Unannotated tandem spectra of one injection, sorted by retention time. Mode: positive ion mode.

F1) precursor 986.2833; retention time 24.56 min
[281.0819, 4255],
[282.0563, 3776],
[283.0330, 6088],
[357.0652, 4846],
[430.1100, 5255],
[431.0944, 9999],
[432.0891, 8049],
[433.0538, 6216],
[504.1293, 3088],
[505.1182, 6997],
[506.1134, 7344],
[507.0742, 6489],
[508.0848, 3250],
[968.2230, 3236]

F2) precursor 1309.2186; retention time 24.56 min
[1027.1625, 294],
[1101.1263, 595],
[1115.1113, 709],
[1189.0165, 4387],
[1203.2589, 676],
[1277.0530, 9999],
[1292.0309, 863],
[1293.1243, 7275]

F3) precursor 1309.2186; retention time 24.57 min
[1100.1560, 729],
[1114.1129, 685],
[1147.1556, 204],
[1187.6261, 1481],
[1188.2794, 3569],
[1202.1158, 918],
[1220.8765, 416],
[1274.8667, 680],
[1276.1467, 9999],
[1277.0973, 214],
[1291.5571, 1689],
[1292.2629, 5981],
[1293.2671, 257]

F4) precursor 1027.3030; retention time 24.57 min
[452.3263, 1859],
[805.0750, 1801],
[841.7813, 2688],
[938.9861, 7724],
[940.1548, 3293],
[942.9837, 2668],
[964.9338, 2149],
[967.7372, 7225],
[970.4536, 4627],
[994.3343, 4069],
[997.9532, 9999],
[1008.5643, 2194],
[1010.0107, 5832],
[1018.8148, 2043]

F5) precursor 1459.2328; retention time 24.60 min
[1234.9812, 628],
[1249.0033, 2566],
[1262.8912, 2590],
[1322.9381, 3239],
[1335.0631, 598],
[1336.4988, 5078],
[1337.1217, 9999],
[1352.0958, 943],
[1353.0507, 3935],
[1410.9515, 4030],
[1424.0133, 736],
[1425.0481, 6889],
[1427.1277, 1540],
[1443.0758, 1846]

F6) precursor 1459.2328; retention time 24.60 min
[1233.9657, 601],
[1248.0542, 1783],
[1262.0980, 1693],
[1322.0999, 1784],
[1334.9545, 1427],
[1336.0322, 9999],
[1351.3672, 843],
[1352.1692, 2917],
[1410.2384, 2384],
[1423.4443, 989],
[1424.2125, 4216],
[1425.4525, 602],
[1426.2156, 844],
[1442.1182, 976]

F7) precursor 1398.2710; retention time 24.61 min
[1100.0789, 754],
[1114.0154, 641],
[1174.0350, 975],
[1187.1525, 692],
[1188.0792, 2196],
[1262.0557, 2451],
[1275.3530, 2632],
[1276.0950, 9999],
[1291.4713, 2165],
[1292.1691, 3606],
[1350.1193, 3164],
[1364.1071, 2634],
[1366.0839, 802],
[1382.1914, 1368]

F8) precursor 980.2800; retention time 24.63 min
[147.0659, 2054],
[149.0452, 6830],
[221.0848, 9013],
[225.0434, 5078],
[239.0955, 2627],
[281.0518, 9999],
[285.0104, 2483],
[299.0623, 5878],
[341.0186, 9428],
[355.0706, 8730],
[359.0295, 5878],
[400.9856, 1894],
[415.0379, 4209],
[429.0896, 2262]

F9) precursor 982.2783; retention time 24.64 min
[147.0657, 2832],
[149.0451, 8290],
[221.0847, 9999],
[225.0435, 5131],
[281.0517, 8695],
[299.0620, 5810],
[341.0182, 6884],
[342.0190, 3488],
[343.0168, 3020],
[355.0702, 6318],
[356.0719, 3069],
[357.0677, 2917],
[359.0292, 4917],
[415.0371, 3340]

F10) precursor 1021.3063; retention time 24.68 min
[413.3130, 2351],
[519.6245, 2448],
[663.7814, 3723],
[748.6042, 2411],
[872.0024, 4822],
[890.7221, 3197],
[946.5785, 3115],
[960.9719, 3164],
[961.6937, 4099],
[978.7855, 3082],
[979.5900, 2575],
[1000.8449, 3381],
[1003.8402, 9999],
[1005.2178, 4459]

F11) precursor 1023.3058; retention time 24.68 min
[284.2568, 3595],
[330.1553, 2550],
[368.2568, 2456],
[554.2530, 1817],
[665.1988, 1782],
[675.5107, 2350],
[891.1542, 8888],
[902.3336, 9999],
[961.0690, 5427],
[963.6588, 1749],
[980.0456, 2161],
[993.9546, 5114],
[1004.9370, 2267],
[1014.7137, 6203]

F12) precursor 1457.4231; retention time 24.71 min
[355.1214, 2158],
[429.1842, 2325],
[503.2080, 2298],
[504.1667, 1167],
[1247.1552, 1111],
[1321.2120, 1916],
[1334.9409, 9442],
[1350.8947, 3867],
[1407.8375, 1525],
[1408.5186, 1587],
[1409.2670, 9999],
[1423.3632, 2076],
[1425.0634, 1174],
[1441.0596, 1821]

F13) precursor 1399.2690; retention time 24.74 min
[1101.0874, 416],
[1175.0457, 660],
[1189.2124, 1667],
[1263.0176, 1256],
[1275.3641, 492],
[1276.9816, 9999],
[1291.1277, 279],
[1292.5101, 1810],
[1293.2078, 3066],
[1350.4933, 519],
[1351.1648, 1158],
[1365.1505, 1632],
[1367.1536, 442],
[1383.2595, 372]

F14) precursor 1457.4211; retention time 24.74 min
[325.1030, 1666],
[341.0765, 2544],
[355.1942, 5156],
[356.1730, 2964],
[429.0677, 9965],
[429.9451, 3730],
[503.2351, 4443],
[504.2166, 2065],
[652.1440, 2031],
[1369.0934, 3786],
[1406.5161, 4628],
[1407.2935, 2732],
[1408.3728, 9999],
[1422.5121, 4938]

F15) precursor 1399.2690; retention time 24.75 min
[1174.0486, 695],
[1187.0695, 842],
[1188.1016, 2021],
[1261.3862, 593],
[1262.1627, 1666],
[1275.3878, 2448],
[1276.1619, 9999],
[1291.4241, 1063],
[1292.1691, 4558],
[1311.0624, 576],
[1350.1675, 2268],
[1364.1511, 1413],
[1366.1168, 614],
[1382.1979, 456]

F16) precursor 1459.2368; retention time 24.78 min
[1248.6250, 666],
[1249.2426, 1207],
[1263.2626, 650],
[1323.0177, 916],
[1336.3300, 2854],
[1337.2013, 9999],
[1351.1127, 551],
[1352.3756, 1719],
[1353.2815, 4697],
[1410.4777, 424],
[1411.3302, 948],
[1425.1680, 2080],
[1427.0338, 654],
[1443.2040, 439]

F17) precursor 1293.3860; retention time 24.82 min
[281.0866, 4025],
[325.0428, 3806],
[343.1180, 4794],
[355.0689, 9999],
[356.1253, 6230],
[371.0645, 7460],
[372.0836, 4604],
[429.1035, 8100],
[430.1479, 6401],
[431.1495, 4707],
[445.1135, 9560],
[446.2862, 6635],
[447.1616, 4179],
[1206.0381, 4353]

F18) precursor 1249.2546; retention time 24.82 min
[1041.1426, 485],
[1055.1718, 368],
[1128.3337, 534],
[1129.1873, 2458],
[1142.6163, 273],
[1143.2501, 727],
[1162.1371, 218],
[1201.4161, 1326],
[1215.6318, 259],
[1217.1475, 9999],
[1231.9403, 260],
[1233.1775, 2800]

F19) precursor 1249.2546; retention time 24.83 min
[966.0414, 320],
[1027.0048, 214],
[1039.9784, 449],
[1054.1625, 609],
[1127.9823, 3081],
[1142.1492, 768],
[1160.2579, 220],
[1161.0322, 423],
[1200.2261, 1182],
[1214.6057, 417],
[1216.0574, 9999],
[1231.4728, 703],
[1232.1537, 1926]

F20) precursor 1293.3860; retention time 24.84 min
[281.1528, 1855],
[340.9650, 4958],
[355.1233, 6249],
[356.1349, 2966],
[371.0928, 9999],
[372.1430, 3520],
[429.1113, 4904],
[430.1383, 2452],
[445.1163, 6679],
[446.0659, 4189],
[503.1489, 2127],
[504.2327, 1930],
[1204.9399, 2622],
[1277.1670, 3986]

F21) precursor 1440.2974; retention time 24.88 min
[1202.0656, 1629],
[1219.0596, 1701],
[1279.1512, 1849],
[1337.2280, 4653],
[1351.4553, 2018],
[1352.9860, 9999],
[1356.3485, 2742],
[1378.1910, 1857],
[1381.8104, 1690],
[1422.1816, 2445],
[1423.1249, 3215],
[1423.9937, 1532],
[1425.4268, 1351],
[1428.6422, 3777]

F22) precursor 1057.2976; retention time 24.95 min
[281.0351, 4963],
[282.0344, 2322],
[355.0710, 9999],
[356.0441, 8222],
[357.0426, 6581],
[358.0170, 2295],
[429.0833, 3496],
[430.0717, 3708],
[431.0706, 3381],
[503.0220, 2683],
[504.0963, 3642],
[505.0945, 3645],
[506.0496, 2145],
[1040.2402, 4201]

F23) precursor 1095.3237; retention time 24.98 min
[793.0968, 8562],
[967.5803, 2032],
[1010.5214, 6240],
[1051.6199, 1588],
[1055.9177, 5489],
[1056.7024, 7167],
[1072.8488, 4082],
[1075.1545, 2543],
[1076.2283, 4358],
[1077.3134, 2170],
[1077.9178, 1332],
[1088.4724, 2565],
[1089.8523, 2641],
[1091.8311, 9999]

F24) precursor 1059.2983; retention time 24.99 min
[281.0283, 547],
[283.0316, 594],
[355.0859, 994],
[356.0759, 1066],
[357.0363, 1647],
[358.0433, 948],
[431.1103, 818],
[432.0612, 563],
[504.0879, 472],
[505.0823, 667],
[506.1143, 695],
[1041.5891, 471],
[1042.2820, 652],
[1059.3110, 9999]

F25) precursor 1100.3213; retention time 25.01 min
[930.2491, 1894],
[1010.5698, 1469],
[1012.1357, 7506],
[1053.4811, 3391],
[1057.8157, 9999],
[1059.6293, 1954],
[1072.6154, 3061],
[1074.8790, 1033],
[1078.0636, 751],
[1079.0338, 2235],
[1080.7257, 833]

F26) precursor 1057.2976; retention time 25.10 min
[281.0660, 4311],
[282.0814, 2925],
[355.0503, 9999],
[356.0626, 6157],
[357.0964, 5908],
[358.0172, 2510],
[429.0677, 2749],
[430.0728, 3686],
[431.0762, 3547],
[503.1280, 2993],
[504.0696, 3542],
[505.1079, 3444],
[506.0964, 2125],
[1040.3152, 2666]

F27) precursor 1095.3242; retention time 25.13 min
[515.2739, 2693],
[905.9356, 5039],
[1011.3557, 4087],
[1034.0948, 2368],
[1036.7017, 3232],
[1038.8851, 2468],
[1049.2306, 3435],
[1055.6703, 4577],
[1059.2800, 2822],
[1065.4346, 3625],
[1074.7656, 7280],
[1075.9312, 4365],
[1077.9828, 3410],
[1078.6801, 9999]

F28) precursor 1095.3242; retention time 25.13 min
[751.4471, 1479],
[912.2717, 2472],
[926.6962, 1723],
[929.3634, 1917],
[1003.5806, 1996],
[1041.7457, 3210],
[1048.7454, 2135],
[1050.5519, 3106],
[1058.6470, 2505],
[1062.9608, 2297],
[1072.4656, 1700],
[1075.9010, 8542],
[1077.5966, 9999],
[1080.9629, 4789]

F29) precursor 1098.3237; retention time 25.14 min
[279.0067, 2816],
[474.7977, 1651],
[913.2892, 3521],
[953.0242, 1878],
[976.3058, 3795],
[1058.7936, 2142],
[1062.0450, 2435],
[1064.7332, 3873],
[1071.5062, 4662],
[1076.0635, 9999],
[1076.8982, 7225],
[1079.8831, 9206],
[1080.8081, 9704],
[1088.5808, 2064]

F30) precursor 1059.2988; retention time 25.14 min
[101.9400, 9426],
[149.0462, 8533],
[156.8401, 9069],
[254.0772, 8902],
[259.9922, 8428],
[278.9646, 9999],
[388.1120, 8699],
[752.5334, 8841],
[836.7134, 9106]

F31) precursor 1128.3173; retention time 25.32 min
[147.0660, 2783],
[149.0452, 9076],
[207.0325, 2876],
[221.0848, 9999],
[225.0433, 6865],
[239.0954, 2798],
[281.0519, 8891],
[285.0112, 4462],
[299.0624, 5864],
[341.0189, 8261],
[342.0201, 3444],
[355.0711, 9355],
[356.0715, 4294],
[359.0295, 5253]

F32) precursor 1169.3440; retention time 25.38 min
[354.0991, 5242],
[781.3859, 3799],
[1003.1329, 4276],
[1019.4249, 2874],
[1036.9283, 8125],
[1050.9658, 3405],
[1115.8136, 3488],
[1117.7924, 7461],
[1118.7638, 3965],
[1132.8335, 5523],
[1150.6072, 2955],
[1151.6793, 7086],
[1159.4612, 3405],
[1162.7330, 9999]

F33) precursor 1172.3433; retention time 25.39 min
[323.1799, 1431],
[429.0815, 1623],
[934.0569, 9999],
[1133.4077, 7410],
[1135.5698, 3154],
[1137.3910, 9138],
[1143.8073, 8964],
[1147.6268, 2237],
[1153.8282, 5321],
[1156.2305, 6409],
[1162.4246, 4015],
[1166.3928, 4807]

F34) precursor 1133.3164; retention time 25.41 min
[281.0417, 2704],
[343.0383, 2730],
[355.0780, 6073],
[356.0668, 5912],
[357.0884, 7754],
[358.0785, 4356],
[429.0845, 6136],
[430.1065, 7985],
[431.1100, 9999],
[432.0914, 6776],
[433.1944, 2675],
[505.1401, 2779],
[506.1216, 3353],
[1116.4258, 5416]

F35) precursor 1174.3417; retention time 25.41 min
[544.3250, 3362],
[624.5425, 2445],
[1086.1469, 8017],
[1114.0338, 8446],
[1121.5999, 2994],
[1135.0232, 6465],
[1145.3810, 1957],
[1157.7692, 9999],
[1168.5117, 8004]

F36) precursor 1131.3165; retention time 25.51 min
[280.9606, 2678],
[341.0069, 3374],
[355.0513, 9999],
[356.1166, 6957],
[357.0403, 5663],
[358.1088, 2563],
[429.0439, 9945],
[430.1310, 8608],
[431.0723, 5195],
[432.1364, 5253],
[503.1245, 2448],
[504.1703, 2346],
[505.0916, 3044],
[1114.2008, 5175]

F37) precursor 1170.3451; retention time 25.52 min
[683.4312, 4421],
[947.3155, 3567],
[1096.8867, 3254],
[1113.9215, 3903],
[1118.6744, 9477],
[1124.8557, 2403],
[1125.5593, 2369],
[1130.7588, 2685],
[1131.8596, 3859],
[1132.8485, 6279],
[1146.5085, 5722],
[1153.1772, 9887],
[1153.8832, 9999],
[1154.8352, 4968]

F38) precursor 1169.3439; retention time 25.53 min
[878.0426, 5724],
[979.8358, 6150],
[1037.8171, 2631],
[1109.1202, 3689],
[1110.0518, 3535],
[1117.5626, 3025],
[1119.8577, 2739],
[1124.2325, 3267],
[1125.6389, 2851],
[1127.2878, 2429],
[1142.4727, 2777],
[1151.1409, 7980],
[1151.9467, 9999],
[1152.8074, 3596]

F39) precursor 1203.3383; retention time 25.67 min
[147.0663, 2944],
[149.0452, 7387],
[221.0851, 9872],
[225.0434, 6655],
[239.0954, 2790],
[281.0523, 9999],
[282.0527, 2749],
[285.0105, 3933],
[299.0622, 6503],
[341.0190, 7109],
[342.0190, 2539],
[355.0712, 6318],
[359.0295, 5746],
[415.0388, 2531]

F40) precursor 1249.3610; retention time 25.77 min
[997.7247, 3460],
[1027.1792, 5357],
[1072.7936, 5074],
[1127.6912, 5200],
[1154.9944, 3848],
[1160.8755, 9999],
[1175.5499, 3508],
[1200.3870, 3931],
[1207.4801, 8415],
[1208.9742, 5859],
[1212.7562, 3981],
[1213.8638, 5440],
[1225.5122, 7504],
[1230.8500, 4293]

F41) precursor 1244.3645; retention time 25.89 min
[949.8577, 5790],
[1063.0272, 6113],
[1145.5920, 5620],
[1202.0370, 5039],
[1205.8789, 4043],
[1209.0417, 4582],
[1209.7161, 5229],
[1212.9060, 5527],
[1216.6760, 3557],
[1222.4663, 4072],
[1227.1862, 9999],
[1228.2897, 9745],
[1230.5664, 5561],
[1234.5649, 5419]

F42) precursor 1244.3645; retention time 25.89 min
[365.0868, 1530],
[896.8042, 1394],
[917.4523, 1392],
[1074.2965, 1436],
[1078.8151, 2387],
[1082.0579, 1340],
[1098.0463, 1746],
[1109.7979, 1459],
[1181.9304, 1458],
[1183.9795, 3082],
[1202.7102, 2868],
[1209.3398, 1975],
[1226.1360, 9495],
[1227.1382, 9999]

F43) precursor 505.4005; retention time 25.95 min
[253.1313, 1167],
[269.1646, 680],
[280.9835, 1498],
[282.1572, 1223],
[283.0930, 2419],
[343.0633, 933],
[417.1430, 1503],
[418.1593, 580],
[445.2489, 1997],
[447.2213, 2190],
[470.2199, 660],
[487.5270, 3947],
[488.3699, 1600],
[497.0126, 9999]

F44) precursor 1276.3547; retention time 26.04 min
[267.0261, 599],
[281.0416, 3154],
[299.0228, 546],
[324.9965, 1086],
[326.9372, 451],
[341.0224, 2490],
[355.0504, 9999],
[359.0167, 544],
[415.0206, 723],
[429.0611, 8905],
[503.0997, 5790],
[577.1490, 870],
[1258.5610, 712],
[1259.4177, 1326]

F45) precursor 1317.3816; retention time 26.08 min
[1259.7412, 3511],
[1267.6058, 2282],
[1278.0305, 8051],
[1281.6215, 2618],
[1283.3035, 4548],
[1293.3699, 1912],
[1300.0072, 9999]

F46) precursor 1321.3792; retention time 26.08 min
[952.7915, 7597],
[1232.9513, 3793],
[1294.4248, 7066],
[1295.4258, 9999],
[1304.9319, 3232],
[1309.3605, 5948],
[1314.3005, 7308]

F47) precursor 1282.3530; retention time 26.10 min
[281.0705, 349],
[355.0726, 725],
[356.0380, 622],
[357.1563, 703],
[358.0799, 401],
[429.1911, 333],
[430.1357, 532],
[431.0731, 745],
[432.1832, 446],
[505.1754, 612],
[506.1630, 354],
[1264.8873, 342],
[1265.5029, 373],
[1282.3594, 9999]

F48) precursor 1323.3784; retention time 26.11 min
[876.7615, 6952],
[1010.9395, 4294],
[1031.9636, 4810],
[1094.1205, 5210],
[1159.8684, 7567],
[1172.6178, 9999],
[1180.3179, 3678],
[1210.9530, 3986],
[1263.6135, 4161],
[1267.6863, 6721],
[1280.3330, 4007],
[1281.1266, 5602],
[1288.0511, 8255],
[1289.2006, 7506]

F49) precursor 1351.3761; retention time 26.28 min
[147.0660, 2284],
[149.0453, 7572],
[207.0329, 2607],
[221.0851, 9999],
[225.0436, 6923],
[239.0955, 2575],
[267.0002, 2778],
[281.0522, 9106],
[282.0528, 2741],
[285.0106, 4074],
[299.0630, 5483],
[341.0187, 6620],
[355.0711, 5483],
[359.0298, 4111]

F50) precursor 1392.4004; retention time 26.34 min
[1130.3778, 6772],
[1137.9767, 1272],
[1243.5604, 9086],
[1344.2083, 3327],
[1352.9602, 9999],
[1357.0767, 4060],
[1358.1411, 2115],
[1383.5613, 1682]

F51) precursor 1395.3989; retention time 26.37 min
[541.3400, 1474],
[683.3968, 3973],
[1143.9459, 2164],
[1228.5303, 1488],
[1332.9368, 8358],
[1334.7120, 3100],
[1346.7803, 4531],
[1356.5507, 3730],
[1358.3812, 4003],
[1359.5758, 9999],
[1361.1119, 2987],
[1377.8586, 6310]

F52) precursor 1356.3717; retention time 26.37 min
[281.0558, 2701],
[341.0503, 2594],
[355.0231, 5179],
[356.1526, 4065],
[357.0244, 6125],
[358.1758, 3401],
[359.1530, 2559],
[429.0668, 3748],
[430.0551, 4885],
[431.0956, 9999],
[432.1199, 4865],
[433.1295, 2906],
[505.2026, 3043],
[507.1555, 3146]

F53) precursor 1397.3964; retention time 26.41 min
[826.8821, 3752],
[1145.6635, 5326],
[1150.0682, 4063],
[1313.8597, 3697],
[1336.7612, 4710],
[1339.4774, 4728],
[1341.7190, 3851],
[1342.9321, 4452],
[1343.7998, 4084],
[1361.9823, 4016],
[1367.5361, 2761],
[1376.8500, 3011],
[1379.2505, 6701],
[1380.0168, 9999]

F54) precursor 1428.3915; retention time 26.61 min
[325.0236, 2198],
[327.0222, 2030],
[341.0067, 4006],
[342.0040, 2868],
[355.0555, 9359],
[356.1335, 5956],
[357.0807, 5380],
[429.0430, 9999],
[430.1419, 9008],
[431.1764, 8334],
[432.0958, 3427],
[503.1792, 3217],
[504.1298, 3496],
[505.0934, 4777]

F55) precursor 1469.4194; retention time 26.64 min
[442.3057, 1290],
[526.5778, 1099],
[743.3503, 1715],
[936.2274, 1436],
[1027.4135, 617],
[1048.1066, 1001],
[1380.6384, 1295],
[1406.2916, 883],
[1409.0730, 2236],
[1409.9172, 1242],
[1410.7197, 3138],
[1449.4930, 1033],
[1450.2754, 1720],
[1451.8080, 9999]

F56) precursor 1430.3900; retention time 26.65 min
[149.0467, 5822],
[177.0987, 4620],
[221.0840, 9999],
[225.0412, 4736],
[233.8327, 5207],
[357.0692, 5847],
[491.0348, 4604],
[544.2882, 5097],
[572.5216, 4274],
[655.7135, 4855],
[683.9766, 4095],
[903.1241, 4491],
[998.0272, 5157],
[1214.8915, 5179]

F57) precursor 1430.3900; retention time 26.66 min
[341.0462, 2356],
[355.0911, 6461],
[356.0696, 6287],
[357.0675, 6033],
[358.0613, 2746],
[429.0610, 6788],
[430.1562, 7898],
[431.1287, 9999],
[432.1065, 4890],
[433.0965, 2777],
[503.2059, 2090],
[504.1840, 3290],
[505.2129, 5273],
[506.2176, 3290]

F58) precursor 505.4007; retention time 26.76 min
[252.9306, 1109],
[281.0830, 1485],
[282.0417, 1444],
[283.0847, 2651],
[301.0590, 1024],
[417.1637, 1954],
[445.2442, 1649],
[447.2156, 1163],
[469.3795, 605],
[487.2807, 2158],
[488.3991, 1642],
[496.8420, 6303],
[497.5368, 2661],
[505.4077, 9999]

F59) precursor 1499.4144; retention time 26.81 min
[147.0662, 2448],
[149.0451, 7738],
[207.0330, 2715],
[221.0849, 9232],
[225.0434, 7660],
[239.0951, 2359],
[266.9994, 2697],
[281.0519, 9999],
[285.0102, 4633],
[299.0624, 6362],
[341.0186, 6728],
[355.0709, 5454],
[359.0294, 4416],
[415.0374, 1979]

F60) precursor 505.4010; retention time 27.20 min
[253.1153, 1567],
[281.1295, 852],
[282.0638, 710],
[283.1159, 1366],
[393.4097, 834],
[417.2039, 987],
[421.1424, 619],
[445.2159, 1227],
[446.3485, 640],
[447.2618, 1653],
[487.2687, 3249],
[488.4442, 2125],
[497.0253, 7880],
[505.3948, 9999]

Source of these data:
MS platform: LTQ Velos ETD
Method: lipidomics LC-MS/MS positive mode
Run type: blank
Dataset: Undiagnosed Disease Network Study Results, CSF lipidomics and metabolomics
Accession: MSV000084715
